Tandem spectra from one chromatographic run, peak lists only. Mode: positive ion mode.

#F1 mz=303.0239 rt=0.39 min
idx, MZ, abundance
1, 243.021, 5
2, 227.007, 11
3, 226.011, 12
4, 225.010, 100
5, 184.018, 5
6, 183.017, 40
7, 167.004, 5
8, 166.008, 7
9, 165.006, 78
10, 157.019, 7
11, 156.023, 8
12, 155.022, 64
13, 146.996, 38
14, 139.008, 4
15, 138.013, 5
16, 137.011, 54
17, 119.001, 54
18, 103.006, 38

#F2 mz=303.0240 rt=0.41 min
idx, MZ, abundance
1, 278.987, 11
2, 227.008, 10
3, 226.012, 13
4, 225.010, 100
5, 218.984, 14
6, 183.018, 42
7, 166.008, 8
8, 165.007, 80
9, 162.994, 7
10, 157.021, 8
11, 156.024, 8
12, 155.023, 61
13, 146.996, 38
14, 139.010, 6
15, 138.013, 7
16, 137.012, 66
17, 119.001, 56
18, 103.006, 37

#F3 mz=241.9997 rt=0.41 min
idx, MZ, abundance
1, 220.981, 13
2, 219.985, 31
3, 218.983, 100
4, 200.973, 8
5, 190.987, 4
6, 183.965, 4
7, 182.965, 5
8, 181.005, 5
9, 164.991, 5
10, 163.995, 11
11, 162.994, 58
12, 153.010, 20
13, 144.984, 4
14, 135.001, 7
15, 126.973, 5
16, 123.014, 4
17, 108.962, 4
18, 105.003, 4

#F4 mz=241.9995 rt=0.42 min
idx, MZ, abundance
1, 220.981, 14
2, 219.984, 19
3, 218.983, 100
4, 201.973, 4
5, 200.974, 13
6, 190.988, 6
7, 182.962, 5
8, 163.995, 10
9, 162.993, 36
10, 155.006, 3
11, 153.010, 17
12, 144.986, 5
13, 134.999, 7
14, 126.975, 4
15, 123.014, 3
16, 116.988, 3
17, 84.960, 7
18, 82.984, 3

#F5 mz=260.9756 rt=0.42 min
idx, MZ, abundance
1, 220.982, 15
2, 219.985, 17
3, 218.984, 100
4, 200.974, 15
5, 190.988, 9
6, 183.017, 10
7, 182.963, 5
8, 164.997, 5
9, 163.994, 7
10, 162.994, 43
11, 155.022, 27
12, 154.970, 4
13, 153.011, 24
14, 146.998, 6
15, 144.984, 4
16, 134.999, 5
17, 123.014, 8
18, 108.963, 5

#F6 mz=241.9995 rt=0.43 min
idx, MZ, abundance
1, 241.999, 6
2, 220.980, 17
3, 219.984, 20
4, 218.983, 100
5, 202.975, 4
6, 200.976, 5
7, 190.989, 10
8, 182.963, 5
9, 164.993, 3
10, 163.996, 4
11, 162.994, 36
12, 154.968, 3
13, 154.011, 3
14, 153.009, 21
15, 144.983, 6
16, 135.000, 5
17, 123.013, 5
18, 98.977, 3

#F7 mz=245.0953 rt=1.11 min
idx, MZ, abundance
1, 186.928, 17
2, 182.101, 6
3, 181.097, 100
4, 169.097, 30
5, 168.921, 5
6, 125.070, 12
7, 90.904, 7
8, 86.097, 3
9, 70.065, 6

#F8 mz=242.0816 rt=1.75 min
idx, MZ, abundance
1, 160.074, 6
2, 159.068, 100
3, 158.060, 43
4, 130.065, 64
5, 120.078, 6
6, 107.049, 4
7, 103.055, 4

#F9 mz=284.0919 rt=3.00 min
idx, MZ, abundance
1, 206.060, 4
2, 205.099, 3
3, 159.067, 56
4, 158.060, 100
5, 131.070, 5
6, 130.064, 52
7, 123.988, 3
8, 120.082, 3
9, 79.021, 48

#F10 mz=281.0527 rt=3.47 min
idx, MZ, abundance
1, 281.052, 40
2, 124.083, 4
3, 123.080, 100
4, 122.071, 50
5, 108.056, 3
6, 94.054, 2
7, 82.053, 9
8, 81.047, 5
9, 55.043, 4

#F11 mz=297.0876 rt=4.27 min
idx, MZ, abundance
1, 297.088, 7
2, 199.051, 5
3, 192.966, 5
4, 175.058, 12
5, 174.056, 100
6, 162.093, 7
7, 156.063, 5
8, 155.060, 65
9, 146.061, 25
10, 130.066, 27
11, 128.049, 5

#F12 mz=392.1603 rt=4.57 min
idx, MZ, abundance
1, 374.131, 7
2, 267.136, 11
3, 266.129, 100
4, 245.129, 3
5, 195.091, 9
6, 151.088, 4
7, 149.073, 6
8, 148.079, 4
9, 145.078, 3
10, 120.081, 14
11, 104.050, 4

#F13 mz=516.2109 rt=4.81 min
idx, MZ, abundance
1, 317.058, 18
2, 291.937, 9
3, 273.095, 5
4, 272.088, 100
5, 263.943, 7
6, 261.973, 5
7, 245.129, 14
8, 173.123, 7
9, 98.061, 6

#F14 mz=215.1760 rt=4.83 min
idx, MZ, abundance
1, 215.176, 100
2, 169.172, 10
3, 146.007, 13
4, 130.162, 4
5, 128.144, 33
6, 125.010, 8
7, 116.007, 10
8, 95.009, 6
9, 86.003, 3
10, 85.936, 3

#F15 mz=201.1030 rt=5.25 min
idx, MZ, abundance
1, 201.103, 100
2, 173.109, 4
3, 123.057, 4
4, 107.049, 13

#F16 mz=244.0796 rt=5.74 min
idx, MZ, abundance
1, 244.077, 13
2, 216.081, 2
3, 198.092, 6
4, 197.084, 27
5, 196.075, 37
6, 169.085, 2
7, 168.080, 48
8, 167.073, 100
9, 166.966, 3
10, 166.063, 2
11, 130.067, 3
12, 103.056, 3

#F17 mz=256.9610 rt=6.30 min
idx, MZ, abundance
1, 196.957, 54
2, 181.076, 71
3, 178.945, 14
4, 175.984, 14
5, 168.963, 25
6, 155.063, 31
7, 154.065, 100
8, 152.967, 91
9, 134.956, 27
10, 108.961, 13
11, 91.055, 41
12, 90.948, 18
13, 79.022, 35

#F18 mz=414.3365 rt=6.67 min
idx, MZ, abundance
1, 414.337, 100
2, 98.097, 15

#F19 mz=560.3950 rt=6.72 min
idx, MZ, abundance
1, 560.393, 100
2, 558.378, 15
3, 98.098, 2

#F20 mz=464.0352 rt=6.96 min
idx, MZ, abundance
1, 406.028, 9
2, 405.036, 13
3, 404.032, 100
4, 403.035, 9
5, 387.023, 4
6, 386.022, 25
7, 322.059, 13
8, 280.104, 14
9, 262.092, 17
10, 180.048, 7
11, 170.027, 5
12, 168.963, 5
13, 152.967, 23
14, 152.017, 4
15, 150.951, 4
16, 134.957, 32
17, 133.960, 5
18, 116.054, 8

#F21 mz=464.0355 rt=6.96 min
idx, MZ, abundance
1, 427.048, 4
2, 406.031, 9
3, 405.034, 16
4, 404.032, 100
5, 403.035, 9
6, 386.023, 28
7, 322.060, 16
8, 280.103, 12
9, 262.093, 14
10, 180.047, 12
11, 172.116, 4
12, 170.026, 6
13, 168.963, 7
14, 152.967, 17
15, 150.952, 4
16, 134.956, 28
17, 133.961, 5
18, 116.053, 12

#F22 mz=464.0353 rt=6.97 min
idx, MZ, abundance
1, 427.048, 4
2, 406.030, 12
3, 405.035, 16
4, 404.032, 100
5, 403.036, 10
6, 386.023, 29
7, 322.060, 16
8, 280.104, 13
9, 262.093, 17
10, 202.091, 4
11, 180.048, 9
12, 170.028, 6
13, 168.962, 5
14, 152.968, 19
15, 151.971, 4
16, 134.957, 25
17, 133.961, 4
18, 116.054, 10

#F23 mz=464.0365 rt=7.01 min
idx, MZ, abundance
1, 427.044, 5
2, 406.030, 10
3, 405.036, 12
4, 404.033, 100
5, 403.034, 7
6, 387.022, 4
7, 386.023, 19
8, 322.060, 13
9, 280.105, 12
10, 262.095, 14
11, 170.026, 9
12, 168.963, 7
13, 152.968, 19
14, 152.017, 5
15, 134.957, 27
16, 126.128, 5
17, 116.054, 17

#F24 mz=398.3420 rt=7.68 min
idx, MZ, abundance
1, 398.342, 100
2, 98.097, 12

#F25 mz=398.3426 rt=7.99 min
idx, MZ, abundance
1, 398.342, 100
2, 168.961, 12
3, 150.951, 6
4, 125.082, 3
5, 98.097, 21

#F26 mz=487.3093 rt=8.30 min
idx, MZ, abundance
1, 374.278, 15
2, 373.274, 73
3, 356.267, 22
4, 355.263, 100
5, 337.253, 2
6, 247.169, 2
7, 213.164, 4
8, 199.150, 3
9, 185.134, 3
10, 161.133, 2
11, 159.117, 3
12, 147.118, 3
13, 145.102, 4
14, 133.101, 3
15, 107.085, 3
16, 81.018, 4
17, 80.024, 3
18, 79.022, 81

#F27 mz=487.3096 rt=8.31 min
idx, MZ, abundance
1, 374.277, 16
2, 373.274, 72
3, 356.267, 23
4, 355.264, 100
5, 337.252, 2
6, 245.151, 2
7, 227.179, 3
8, 213.165, 5
9, 199.149, 3
10, 161.135, 2
11, 159.116, 3
12, 147.118, 4
13, 145.102, 2
14, 133.102, 2
15, 107.087, 3
16, 105.071, 2
17, 81.018, 5
18, 79.022, 85

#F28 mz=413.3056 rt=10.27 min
idx, MZ, abundance
1, 413.305, 100
2, 271.153, 7
3, 213.165, 10
4, 171.118, 8
5, 159.118, 4
6, 157.101, 8
7, 145.101, 7
8, 133.102, 6
9, 131.088, 5
10, 125.099, 4
11, 121.102, 4
12, 121.066, 7
13, 119.089, 5
14, 109.102, 5
15, 105.071, 5
16, 93.071, 7
17, 91.059, 4
18, 81.070, 5

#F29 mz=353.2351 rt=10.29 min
idx, MZ, abundance
1, 353.233, 100
2, 272.160, 6
3, 271.156, 80
4, 190.079, 6
5, 189.078, 84
6, 172.050, 3
7, 145.040, 17
8, 119.060, 41
9, 104.050, 3
10, 83.086, 4

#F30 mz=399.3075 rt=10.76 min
idx, MZ, abundance
1, 399.308, 100
2, 166.084, 7
3, 120.080, 12

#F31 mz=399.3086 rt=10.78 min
idx, MZ, abundance
1, 399.308, 100
2, 166.087, 12
3, 120.081, 9

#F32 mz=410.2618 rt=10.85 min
idx, MZ, abundance
1, 410.262, 100
2, 270.203, 4
3, 269.201, 43
4, 228.065, 6
5, 227.064, 75
6, 210.102, 5
7, 201.060, 6
8, 200.053, 14
9, 194.084, 13
10, 185.107, 31
11, 184.099, 57
12, 169.088, 4
13, 168.081, 3
14, 135.092, 4
15, 120.082, 3
16, 93.057, 7
17, 92.050, 3
18, 83.086, 3

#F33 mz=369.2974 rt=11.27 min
idx, MZ, abundance
1, 369.297, 100
2, 202.089, 1

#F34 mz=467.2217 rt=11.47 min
idx, MZ, abundance
1, 467.221, 4
2, 283.176, 6
3, 263.135, 8
4, 260.114, 3
5, 239.153, 2
6, 220.078, 3
7, 206.102, 2
8, 206.082, 3
9, 205.091, 7
10, 204.088, 100
11, 172.116, 18
12, 158.061, 8
13, 132.082, 2
14, 131.076, 2
15, 128.142, 3
16, 124.021, 3
17, 116.054, 11

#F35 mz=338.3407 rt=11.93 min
idx, MZ, abundance
1, 338.340, 100
2, 257.264, 5
3, 256.263, 35
4, 88.076, 4
5, 83.086, 3

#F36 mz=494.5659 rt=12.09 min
idx, MZ, abundance
1, 494.565, 100
2, 299.355, 1
3, 298.344, 3
4, 283.175, 2
5, 271.317, 2
6, 270.315, 19
7, 268.303, 1
8, 242.285, 3
9, 85.103, 1
10, 57.070, 2

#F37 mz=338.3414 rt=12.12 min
idx, MZ, abundance
1, 338.341, 100
2, 256.263, 33
3, 102.091, 4
4, 88.076, 3

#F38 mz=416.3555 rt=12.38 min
idx, MZ, abundance
1, 339.347, 12
2, 338.341, 82
3, 321.314, 10
4, 303.305, 2
5, 198.183, 2
6, 170.155, 2
7, 137.132, 2
8, 114.091, 3
9, 97.100, 5
10, 97.065, 2
11, 95.086, 4
12, 83.087, 6
13, 81.070, 3
14, 81.016, 5
15, 79.021, 100

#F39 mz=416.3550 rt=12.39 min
idx, MZ, abundance
1, 340.346, 1
2, 339.344, 19
3, 338.341, 100
4, 321.315, 15
5, 303.302, 2
6, 128.107, 2
7, 121.101, 3
8, 109.100, 2
9, 107.085, 2
10, 100.076, 3
11, 97.101, 5
12, 97.066, 4
13, 95.086, 3
14, 83.086, 5
15, 81.017, 4
16, 80.024, 2
17, 79.021, 86
18, 69.070, 2

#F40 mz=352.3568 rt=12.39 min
idx, MZ, abundance
1, 352.356, 100
2, 270.277, 19
3, 103.075, 4
4, 102.091, 3
5, 88.076, 4

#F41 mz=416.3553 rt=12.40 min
idx, MZ, abundance
1, 339.345, 20
2, 338.341, 100
3, 322.318, 4
4, 321.315, 12
5, 303.303, 4
6, 149.132, 2
7, 114.092, 2
8, 109.100, 2
9, 100.076, 2
10, 97.101, 3
11, 97.065, 2
12, 95.087, 2
13, 83.086, 3
14, 81.069, 2
15, 81.017, 1
16, 80.024, 2
17, 79.022, 61
18, 69.070, 2

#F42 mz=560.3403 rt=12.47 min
idx, MZ, abundance
1, 560.341, 100
2, 389.228, 5
3, 388.224, 13
4, 340.256, 3
5, 339.251, 20
6, 324.267, 3
7, 297.214, 2
8, 295.226, 10
9, 279.230, 5
10, 266.223, 2
11, 236.211, 3
12, 207.171, 7
13, 172.073, 2
14, 155.070, 3
15, 111.043, 6

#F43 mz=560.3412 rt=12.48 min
idx, MZ, abundance
1, 560.340, 100
2, 389.237, 2
3, 388.225, 22
4, 340.251, 2
5, 339.249, 18
6, 324.263, 3
7, 296.233, 2
8, 295.225, 8
9, 279.227, 4
10, 251.203, 2
11, 236.216, 3
12, 207.173, 6
13, 155.069, 2
14, 140.084, 1
15, 126.066, 2
16, 123.079, 3
17, 111.042, 6

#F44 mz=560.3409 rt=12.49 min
idx, MZ, abundance
1, 560.340, 100
2, 388.224, 22
3, 351.145, 2
4, 340.260, 3
5, 340.238, 2
6, 339.250, 17
7, 324.264, 3
8, 295.225, 10
9, 279.230, 7
10, 266.220, 2
11, 236.212, 2
12, 222.202, 2
13, 208.176, 2
14, 207.171, 7
15, 155.069, 4
16, 140.081, 2
17, 123.077, 2
18, 111.042, 2

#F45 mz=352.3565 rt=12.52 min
idx, MZ, abundance
1, 352.357, 100
2, 271.283, 3
3, 270.279, 32
4, 102.093, 2
5, 88.076, 4
6, 83.086, 1
7, 57.071, 1

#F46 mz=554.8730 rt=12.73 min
idx, MZ, abundance
1, 554.872, 100
2, 336.760, 11
3, 232.133, 14
4, 199.108, 13
5, 188.104, 12
6, 177.111, 19
7, 166.089, 11
8, 155.100, 15
9, 133.086, 64
10, 89.060, 65

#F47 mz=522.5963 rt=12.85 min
idx, MZ, abundance
1, 522.596, 100
2, 299.350, 1
3, 298.347, 7
4, 296.334, 1
5, 271.318, 1
6, 270.314, 11
7, 85.101, 1

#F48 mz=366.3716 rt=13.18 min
idx, MZ, abundance
1, 366.372, 100
2, 285.298, 3
3, 284.294, 31
4, 284.271, 5
5, 102.091, 6
6, 88.076, 7
7, 84.960, 4
8, 83.087, 3
9, 74.058, 3

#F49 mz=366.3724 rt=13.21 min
idx, MZ, abundance
1, 366.372, 100
2, 285.298, 3
3, 284.294, 26
4, 102.091, 2
5, 88.076, 3
6, 86.060, 1
7, 83.085, 1
8, 57.070, 1
9, 55.055, 1

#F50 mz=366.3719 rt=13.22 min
idx, MZ, abundance
1, 366.372, 100
2, 285.297, 3
3, 284.294, 25
4, 144.138, 1
5, 116.107, 1
6, 102.093, 2
7, 88.076, 2
8, 83.086, 1
9, 74.060, 1
10, 57.070, 1
11, 55.055, 1

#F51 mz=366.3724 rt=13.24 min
idx, MZ, abundance
1, 366.372, 100
2, 285.299, 3
3, 284.294, 28
4, 116.108, 1
5, 102.091, 2
6, 88.076, 4
7, 83.085, 1
8, 55.054, 1

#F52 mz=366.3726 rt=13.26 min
idx, MZ, abundance
1, 366.372, 100
2, 285.298, 2
3, 284.293, 27
4, 116.107, 1
5, 102.091, 2
6, 88.076, 3
7, 55.054, 1

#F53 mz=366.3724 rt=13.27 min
idx, MZ, abundance
1, 366.372, 100
2, 285.298, 3
3, 284.294, 27
4, 116.107, 1
5, 102.091, 2
6, 88.076, 3
7, 83.086, 1
8, 55.054, 1

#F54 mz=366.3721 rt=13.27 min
idx, MZ, abundance
1, 366.372, 100
2, 285.298, 3
3, 284.294, 29
4, 116.108, 1
5, 102.091, 3
6, 88.075, 4
7, 83.085, 1
8, 57.070, 1
9, 55.055, 1

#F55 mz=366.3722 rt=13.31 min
idx, MZ, abundance
1, 366.372, 100
2, 285.297, 3
3, 284.294, 26
4, 116.106, 1
5, 102.091, 1
6, 88.076, 3
7, 83.087, 1
8, 69.072, 1
9, 57.070, 1
10, 55.055, 1

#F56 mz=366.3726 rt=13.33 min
idx, MZ, abundance
1, 366.372, 100
2, 285.295, 2
3, 284.293, 26
4, 116.107, 1
5, 102.090, 2
6, 88.075, 4
7, 83.086, 1
8, 74.059, 1
9, 71.047, 1
10, 57.070, 1
11, 55.054, 1

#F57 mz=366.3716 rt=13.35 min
idx, MZ, abundance
1, 366.372, 100
2, 285.298, 3
3, 284.295, 26
4, 88.075, 7
5, 84.959, 2
6, 83.086, 5

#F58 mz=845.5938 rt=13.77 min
idx, MZ, abundance
1, 845.594, 100
2, 229.207, 4
3, 228.204, 6
4, 227.201, 16
5, 90.978, 5

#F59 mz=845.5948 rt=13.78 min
idx, MZ, abundance
1, 845.594, 100
2, 228.203, 11
3, 227.201, 10

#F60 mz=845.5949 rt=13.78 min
idx, MZ, abundance
1, 845.593, 100
2, 229.208, 3
3, 228.202, 6
4, 227.199, 15

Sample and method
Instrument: ESI-qQTOF Impact II
Extract: ethyl acetate crude extract
Run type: medium control
Medium: A1 medium
Method: positive mode LC-MS/MS
Title: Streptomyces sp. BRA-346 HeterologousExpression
